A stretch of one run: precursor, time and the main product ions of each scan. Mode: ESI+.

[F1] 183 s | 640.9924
m/z (Th)	intensity
339.2177	0.09
391.9698	0.06
455.9873	0.07
456.0202	0.05
517.9966	0.08
540.0036	0.09
542.0041	0.06
582.0226	0.13
602.0238	1.00
603.0195	0.19
604.0192	0.05
617.9724	0.05
619.9691	0.06
637.9742	0.05

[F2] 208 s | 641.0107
m/z (Th)	intensity
127.0033	0.05
188.0101	0.05
337.1939	0.06
339.2202	0.11
360.1768	0.06
455.9765	0.05
477.9869	0.05
501.9883	0.05
518.0101	0.17
582.0093	0.17
602.0193	1.00
603.0253	0.15
619.9675	0.08
637.9590	0.11

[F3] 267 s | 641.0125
m/z (Th)	intensity
213.0444	0.05
227.0206	0.05
337.2057	0.05
561.9956	0.05
582.0197	0.14
601.9702	0.07
602.0212	1.00
603.0262	0.08
619.9538	0.06
637.9637	0.07
641.0057	0.06

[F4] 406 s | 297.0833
m/z (Th)	intensity
225.0441	0.34
226.0416	0.16
227.0254	0.21
229.0009	0.16
248.9939	0.26
265.0213	0.54
266.0206	0.16
266.9992	0.86
268.0018	0.32
269.0029	0.18
281.0530	0.63
283.0309	1.00
284.0319	0.50
285.0296	0.21

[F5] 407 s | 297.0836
m/z (Th)	intensity
207.0345	0.09
225.0430	0.49
226.0452	0.06
227.0242	0.11
248.9884	0.25
265.0189	0.26
266.0211	0.10
266.9993	0.95
268.0022	0.24
268.9986	0.14
281.0504	0.36
283.0309	1.00
284.0303	0.36
285.0251	0.13

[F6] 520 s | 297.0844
m/z (Th)	intensity
207.0369	0.13
225.0426	0.34
226.0497	0.08
227.0192	0.13
248.9880	0.17
265.0181	0.21
266.0196	0.12
267.0013	0.74
267.9972	0.12
268.9961	0.08
281.0461	0.34
282.0580	0.09
283.0311	1.00
284.0312	0.39

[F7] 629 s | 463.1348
m/z (Th)	intensity
207.0343	0.18
223.0639	0.40
224.0632	0.08
225.0424	1.00
226.0447	0.15
227.0422	0.09
266.9978	0.08
281.0522	0.30
282.0527	0.08
285.0126	0.10
299.0618	0.93
300.0620	0.31
301.0612	0.10
355.0721	0.09

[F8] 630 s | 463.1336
m/z (Th)	intensity
167.0555	0.07
207.0327	0.15
223.0633	0.51
224.0641	0.09
225.0439	1.00
226.0441	0.19
227.0416	0.10
266.9977	0.07
281.0505	0.24
283.0313	0.11
285.0091	0.14
299.0620	0.95
300.0611	0.27
301.0594	0.12

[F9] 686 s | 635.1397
m/z (Th)	intensity
173.0282	0.62
358.0656	0.68
360.9884	0.65
617.1107	1.00

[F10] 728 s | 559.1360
m/z (Th)	intensity
183.0641	0.59
189.0200	0.72
195.1030	0.59
225.0445	0.85
227.0470	0.85
288.8862	0.62
300.0647	0.99
301.0581	1.00
305.0131	0.58

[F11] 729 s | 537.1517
m/z (Th)	intensity
207.0331	0.12
223.0636	0.71
225.0427	0.73
226.0449	0.15
227.0400	0.12
266.9976	0.23
281.0504	0.14
285.0099	1.00
286.0104	0.29
299.0613	0.66
300.0626	0.16
355.0692	0.87
356.0697	0.35
357.0647	0.19

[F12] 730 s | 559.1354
m/z (Th)	intensity
223.0639	0.04
224.0636	0.03
225.0446	0.06
226.0438	0.02
227.0407	0.04
285.0123	0.03
286.0076	0.02
287.0069	0.04
299.0606	0.02
300.0635	0.03
301.0580	0.06
357.0685	0.05
358.0685	0.03
559.1309	1.00

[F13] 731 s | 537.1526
m/z (Th)	intensity
223.0638	0.72
224.0645	0.12
225.0434	0.71
226.0432	0.19
266.9986	0.22
281.0495	0.13
285.0099	1.00
286.0091	0.23
287.0090	0.12
299.0625	0.71
300.0616	0.22
355.0702	0.80
356.0712	0.34
357.0675	0.16

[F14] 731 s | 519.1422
m/z (Th)	intensity
147.0652	0.13
149.0442	0.30
167.0564	0.45
225.0430	0.12
239.0936	0.08
281.0527	0.17
283.0319	0.15
299.0608	1.00
300.0632	0.30
301.0584	0.16
326.9666	0.08
344.9777	0.28
345.9764	0.09
359.0243	0.11

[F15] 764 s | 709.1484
m/z (Th)	intensity
85.1022	0.04
134.9807	0.18
149.1306	0.09
159.1138	0.04
184.0794	0.08
225.0575	0.06
239.0111	0.04
261.2306	0.04
300.0541	0.06
301.0570	0.08
357.0761	0.07
534.5211	0.17
597.4945	0.07
709.1461	1.00

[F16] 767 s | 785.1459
m/z (Th)	intensity
184.0732	1.00
185.0751	0.08
785.1492	0.13

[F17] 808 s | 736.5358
m/z (Th)	intensity
97.0662	0.04
113.1127	0.04
125.0004	0.04
134.9845	0.05
184.0731	0.42
185.0814	0.05
320.2545	0.03
335.1813	0.03
342.2740	0.03
482.3063	0.04
566.5352	0.03
736.5321	1.00

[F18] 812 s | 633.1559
m/z (Th)	intensity
137.0559	0.07
223.0642	0.05
225.0402	0.08
227.0228	0.06
227.0390	0.06
300.0631	0.15
301.0560	0.11
302.0620	0.06
304.0226	0.05
355.0695	0.09
357.0674	0.07
358.0695	0.05
361.0475	0.05
633.1493	1.00

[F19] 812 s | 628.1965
m/z (Th)	intensity
167.0567	0.14
223.0630	0.64
225.0441	0.37
267.0011	0.17
281.0497	0.18
285.0114	0.52
286.0089	0.12
299.0625	0.60
300.0598	0.17
355.0706	1.00
356.0719	0.26
357.0651	0.18
359.0270	0.31
371.0937	0.14

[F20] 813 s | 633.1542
m/z (Th)	intensity
223.0622	0.04
224.0658	0.04
225.0406	0.04
225.0582	0.04
285.0118	0.04
287.0072	0.06
299.0623	0.06
300.0605	0.03
301.0615	0.05
355.0757	0.05
357.0678	0.10
358.0638	0.04
361.0262	0.03
633.1497	1.00

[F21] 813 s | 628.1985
m/z (Th)	intensity
223.0625	0.54
224.0671	0.14
225.0428	0.41
266.9983	0.08
281.0512	0.12
285.0100	0.58
286.0119	0.12
299.0605	0.57
300.0610	0.14
355.0692	1.00
356.0678	0.36
357.0674	0.13
359.0282	0.33
371.1023	0.12

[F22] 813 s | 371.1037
m/z (Th)	intensity
167.0545	0.14
225.0423	0.13
266.9991	0.68
267.9953	0.09
268.9768	0.30
270.9715	0.13
281.0492	0.17
283.0303	0.15
285.0104	1.00
286.0058	0.23
287.0095	0.24
299.0605	0.62
303.0226	0.14
304.0203	0.08

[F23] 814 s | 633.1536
m/z (Th)	intensity
223.0636	0.04
225.0448	0.03
227.0395	0.02
285.0089	0.04
286.0094	0.02
287.0057	0.04
299.0624	0.04
300.0597	0.02
301.0599	0.04
355.0704	0.04
356.0718	0.04
357.0675	0.09
358.0681	0.02
633.1498	1.00

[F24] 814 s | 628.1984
m/z (Th)	intensity
223.0635	0.51
224.0645	0.12
225.0435	0.38
266.9985	0.13
281.0529	0.11
285.0095	0.49
286.0110	0.11
299.0618	0.59
300.0626	0.14
355.0699	1.00
356.0711	0.32
357.0683	0.17
359.0278	0.25
371.1017	0.14

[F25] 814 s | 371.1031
m/z (Th)	intensity
167.0574	0.12
225.0414	0.10
265.0204	0.06
266.9986	0.35
268.0037	0.07
268.9799	0.23
269.9760	0.11
281.0521	0.11
283.0295	0.14
285.0099	1.00
286.0078	0.26
287.0093	0.17
299.0603	0.30
300.0621	0.11

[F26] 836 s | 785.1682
m/z (Th)	intensity
146.9804	0.04
184.0737	1.00
185.0730	0.04
783.1650	0.20
785.1685	0.14

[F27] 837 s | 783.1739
m/z (Th)	intensity
146.9830	0.09
184.0734	1.00
185.0765	0.03
223.0624	0.04
597.4833	0.04
598.4891	0.04
721.4753	0.04
780.5547	0.03
783.1678	0.39

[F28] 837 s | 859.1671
m/z (Th)	intensity
184.0686	0.04
262.9337	0.03
284.0038	0.06
300.0612	0.04
337.9481	0.03
344.9785	0.05
357.0486	0.04
359.0251	0.05
360.0278	0.04
859.1650	1.00

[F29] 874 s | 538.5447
m/z (Th)	intensity
281.2935	0.14
282.2791	1.00
283.2805	0.21
284.2904	0.03
299.3044	0.13

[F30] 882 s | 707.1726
m/z (Th)	intensity
223.0646	0.06
225.0478	0.06
287.0057	0.04
299.0615	0.06
300.0611	0.06
355.0715	0.10
356.0735	0.12
357.0696	0.13
358.0655	0.05
359.0270	0.04
361.0245	0.05
373.0981	0.04
431.0818	0.05
707.1664	1.00

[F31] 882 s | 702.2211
m/z (Th)	intensity
167.0565	0.12
223.0630	0.49
225.0421	0.24
281.0524	0.15
285.0099	0.36
299.0603	0.55
300.0609	0.14
355.0693	1.00
356.0703	0.37
357.0667	0.19
359.0256	0.51
360.0320	0.19
371.1010	0.18
429.0903	0.21

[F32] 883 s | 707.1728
m/z (Th)	intensity
223.0626	0.04
225.0547	0.03
285.0104	0.03
299.0632	0.05
300.0617	0.03
301.0595	0.05
355.0697	0.06
356.0693	0.06
357.0674	0.10
358.0693	0.03
359.0272	0.03
360.0279	0.03
361.0262	0.04
707.1682	1.00

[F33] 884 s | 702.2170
m/z (Th)	intensity
223.0634	0.43
225.0436	0.23
281.0518	0.12
285.0097	0.38
299.0609	0.54
300.0628	0.13
341.0157	0.12
355.0696	1.00
356.0700	0.32
357.0687	0.15
359.0286	0.45
360.0283	0.14
371.1010	0.18
429.0887	0.19

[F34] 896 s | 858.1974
m/z (Th)	intensity
117.0890	0.10
167.0499	0.10
175.1298	0.13
313.2774	0.14
357.0620	0.10
358.0676	0.16
371.2473	0.10
432.0990	0.10
502.3300	0.10
858.1873	1.00

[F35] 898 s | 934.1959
m/z (Th)	intensity
240.8824	0.05
263.2334	0.05
359.0373	0.08
597.5027	0.05
599.4949	0.11
600.5039	0.06
738.5099	0.05
879.7443	0.06
880.7466	0.06
930.2404	0.09
931.2257	0.17
932.2294	0.10
934.1849	1.00

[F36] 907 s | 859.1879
m/z (Th)	intensity
149.0443	0.03
211.0891	0.04
281.1920	0.03
685.5556	0.06
857.0537	0.04
857.1853	1.00
859.1854	0.83

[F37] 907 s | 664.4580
m/z (Th)	intensity
195.1011	0.04
383.1428	0.11
439.2038	0.33
440.2039	0.12
495.1895	0.04
495.2661	1.00
496.2721	0.38
497.2775	0.09
551.3290	0.38
552.3298	0.22
553.3289	0.05
607.3923	0.22
608.3942	0.10
664.4495	0.06

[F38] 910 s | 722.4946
m/z (Th)	intensity
344.3161	0.03
439.1984	0.06
495.2646	0.48
496.2677	0.16
497.2672	0.04
551.3245	0.48
552.3300	0.16
597.4728	0.03
607.3881	0.29
608.4012	0.13
609.3860	0.03
663.4523	0.17
664.4493	0.08
685.4321	1.00

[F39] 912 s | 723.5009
m/z (Th)	intensity
439.2007	0.05
495.2660	0.18
496.2686	0.06
551.3271	0.17
552.3302	0.07
607.3913	0.12
608.3924	0.07
663.4521	0.06
664.4601	0.03
685.4343	1.00
686.4377	0.21

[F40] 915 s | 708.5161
m/z (Th)	intensity
439.2003	0.23
440.2068	0.07
495.2659	1.00
496.2720	0.28
497.2744	0.07
551.3262	0.93
552.3304	0.38
553.3328	0.07
607.3917	0.78
608.3954	0.29
647.4264	0.05
663.4545	0.40
664.4545	0.20
665.4611	0.06

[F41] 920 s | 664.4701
m/z (Th)	intensity
383.1394	0.11
439.2023	0.39
440.2075	0.10
495.2656	1.00
496.2690	0.34
497.2729	0.05
551.3279	0.55
552.3309	0.21
553.3344	0.05
607.3897	0.23
608.3937	0.11

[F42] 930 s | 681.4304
m/z (Th)	intensity
425.1519	0.11
439.1994	0.22
481.2095	0.12
495.2667	1.00
496.2725	0.33
513.2385	0.36
537.2759	0.12
551.3254	0.90
552.3306	0.31
569.3032	0.32
607.3947	0.44
608.3934	0.20
663.4596	0.16
664.4489	0.13

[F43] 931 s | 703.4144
m/z (Th)	intensity
228.1472	0.17
483.2148	0.12
497.2753	0.24
645.3679	0.29
646.3755	0.09
647.3646	0.08
669.3854	0.08
671.3817	1.00
672.3896	0.34
673.3906	0.10
689.3847	0.15
701.3893	0.10
701.4563	0.11
703.4118	0.62

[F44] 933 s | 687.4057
m/z (Th)	intensity
685.4354	1.00

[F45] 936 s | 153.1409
m/z (Th)	intensity
111.0883	0.08
112.1012	0.05
125.1035	0.15
137.0984	0.07
153.1395	1.00

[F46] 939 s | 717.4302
m/z (Th)	intensity
402.2934	0.17
416.3012	0.17
481.2437	0.10
497.2793	0.29
514.2497	0.07
655.3857	0.10
669.4045	0.99
670.4084	0.55
671.4095	0.17
687.4218	0.15
702.4003	1.00
703.4047	0.58
704.4092	0.10
717.4343	0.14

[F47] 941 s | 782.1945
m/z (Th)	intensity
146.9804	0.16
184.0741	0.44
225.0535	0.07
299.0662	0.09
301.0571	0.08
355.0690	0.17
356.0689	0.16
357.0625	0.13
358.0677	0.08
360.0307	0.09
361.0205	0.07
362.0273	0.08
597.4822	0.08
782.1898	1.00

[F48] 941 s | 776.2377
m/z (Th)	intensity
223.0642	0.28
225.0429	0.14
281.0507	0.11
285.0101	0.27
299.0623	0.50
300.0635	0.12
355.0700	1.00
356.0706	0.29
357.0674	0.17
359.0282	0.35
360.0292	0.11
371.1007	0.24
372.1011	0.09
429.0901	0.18

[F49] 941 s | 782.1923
m/z (Th)	intensity
184.0728	0.06
223.0620	0.06
285.0039	0.04
299.0619	0.05
300.0617	0.04
355.0712	0.09
356.0688	0.09
357.0685	0.14
358.0677	0.07
360.0291	0.04
361.0286	0.08
372.1033	0.04
373.1011	0.04
782.1880	1.00

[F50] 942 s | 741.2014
m/z (Th)	intensity
149.0437	0.18
167.0556	0.42
221.0825	0.11
225.0428	0.24
239.0939	0.28
281.0496	0.26
299.0605	1.00
300.0629	0.25
341.0191	0.10
355.0720	0.13
359.0289	0.55
360.0306	0.11
415.0352	0.20
416.0352	0.10

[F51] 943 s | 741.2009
m/z (Th)	intensity
147.0656	0.12
149.0433	0.20
167.0555	0.34
225.0425	0.28
239.0949	0.35
281.0505	0.28
299.0613	1.00
300.0622	0.24
341.0190	0.14
344.9757	0.15
355.0691	0.15
359.0285	0.42
360.0307	0.14
415.0352	0.16

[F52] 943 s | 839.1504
m/z (Th)	intensity
781.1876	1.00
782.1893	0.70
783.1858	0.43
784.1835	0.14

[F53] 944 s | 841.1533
m/z (Th)	intensity
321.1728	0.03
340.2691	0.03
467.1052	0.06
479.7671	0.03
542.1185	0.03
781.1905	1.00
782.0844	0.05
782.1891	0.87
783.1100	0.08
783.1840	0.81
784.1880	0.32
785.1893	0.12

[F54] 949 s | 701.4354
m/z (Th)	intensity
121.0649	0.03
572.4762	0.03
671.3811	0.06
699.4597	0.03
701.4268	1.00

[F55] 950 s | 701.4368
m/z (Th)	intensity
119.0883	0.02
183.0454	0.01
285.0132	0.01
381.1461	0.01
575.5118	0.01
671.3657	0.01
699.5360	0.01
701.4294	1.00

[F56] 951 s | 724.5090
m/z (Th)	intensity
493.2439	0.03
495.2588	0.08
549.3090	0.07
551.3267	0.11
552.3336	0.05
605.3711	0.10
607.3958	0.06
661.4415	0.08
662.4394	0.05
663.4489	0.04
679.4445	0.07
685.4357	1.00
686.4383	0.31
687.4425	0.03

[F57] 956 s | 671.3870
m/z (Th)	intensity
109.1007	0.02
294.1470	0.02
323.1495	0.03
391.2686	0.02
671.3871	1.00

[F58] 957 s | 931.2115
m/z (Th)	intensity
253.0291	0.04
281.0565	0.04
283.1220	0.04
299.0581	0.05
355.0671	0.07
356.0696	0.07
357.0642	0.09
358.0752	0.04
360.0310	0.04
361.0286	0.05
399.1996	0.05
431.0922	0.06
931.2031	1.00

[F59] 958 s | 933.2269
m/z (Th)	intensity
226.9487	0.04
351.1510	0.04
357.0674	0.09
426.1953	0.04
931.2023	1.00

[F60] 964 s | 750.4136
m/z (Th)	intensity
118.0934	0.03
269.1380	0.04
323.1989	0.05
325.2068	0.04
473.1924	0.04
473.2263	0.07
475.2082	0.03
709.3059	0.06
709.3818	1.00
710.3831	0.49
711.2765	0.06
711.3811	0.45
712.3870	0.13
750.4038	0.04

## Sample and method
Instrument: maXis
This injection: run type: blank
Dataset: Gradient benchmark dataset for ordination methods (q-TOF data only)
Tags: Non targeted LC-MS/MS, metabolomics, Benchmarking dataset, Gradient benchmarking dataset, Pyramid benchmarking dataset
